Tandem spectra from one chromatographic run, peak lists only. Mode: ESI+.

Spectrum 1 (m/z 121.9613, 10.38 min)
> 50 %: m/z 80.943

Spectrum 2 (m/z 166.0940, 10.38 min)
≤ 15 %: m/z 84.048 85.079 83.062 124.067 123.096 149.077 109.078
15–50 %: m/z 125.083
> 50 %: m/z 166.095 124.087

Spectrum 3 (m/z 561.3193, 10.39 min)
≤ 15 %: m/z 263.240 559.296 327.076 252.049 115.110 265.253 275.085 479.322 332.237 558.507 396.270 397.364 433.009 521.770 554.553 345.233 371.115 394.989 518.957
15–50 %: m/z 559.521
> 50 %: m/z 559.385 561.325

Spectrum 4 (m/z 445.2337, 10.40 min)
≤ 15 %: m/z 135.088 262.918 312.116 331.949 152.954 353.007 379.009 442.376
15–50 %: m/z 140.068 112.111 136.110 302.224 341.200 296.941 401.189 117.058 170.021
> 50 %: m/z 443.322

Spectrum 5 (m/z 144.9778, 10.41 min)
≤ 15 %: m/z 131.961 123.965
15–50 %: m/z 144.982
> 50 %: m/z 121.966

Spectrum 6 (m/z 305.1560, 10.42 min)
≤ 15 %: m/z 113.059 169.037 104.008 148.092 252.126 90.979 91.055 168.037 190.016 147.010 155.959 151.012 171.023 257.035 303.288 303.007
15–50 %: m/z 212.233 303.146
> 50 %: m/z 305.152

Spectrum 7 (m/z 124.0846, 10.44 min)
≤ 15 %: m/z 83.063 121.960
> 50 %: m/z 124.087

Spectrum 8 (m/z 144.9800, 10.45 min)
≤ 15 %: m/z 131.962 123.965
15–50 %: m/z 144.981
> 50 %: m/z 121.966

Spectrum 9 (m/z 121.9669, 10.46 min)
≤ 15 %: m/z 105.071
> 50 %: m/z 121.966

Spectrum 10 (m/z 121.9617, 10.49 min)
> 50 %: m/z 83.623

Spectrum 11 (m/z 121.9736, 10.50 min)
> 50 %: m/z 80.941

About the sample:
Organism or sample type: Homo sapiens
MS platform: maXis
Study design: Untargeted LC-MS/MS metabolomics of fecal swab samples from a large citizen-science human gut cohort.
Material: feces
Clinical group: healthy
Extract: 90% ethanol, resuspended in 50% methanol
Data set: AmericanGut3K dataset
Repository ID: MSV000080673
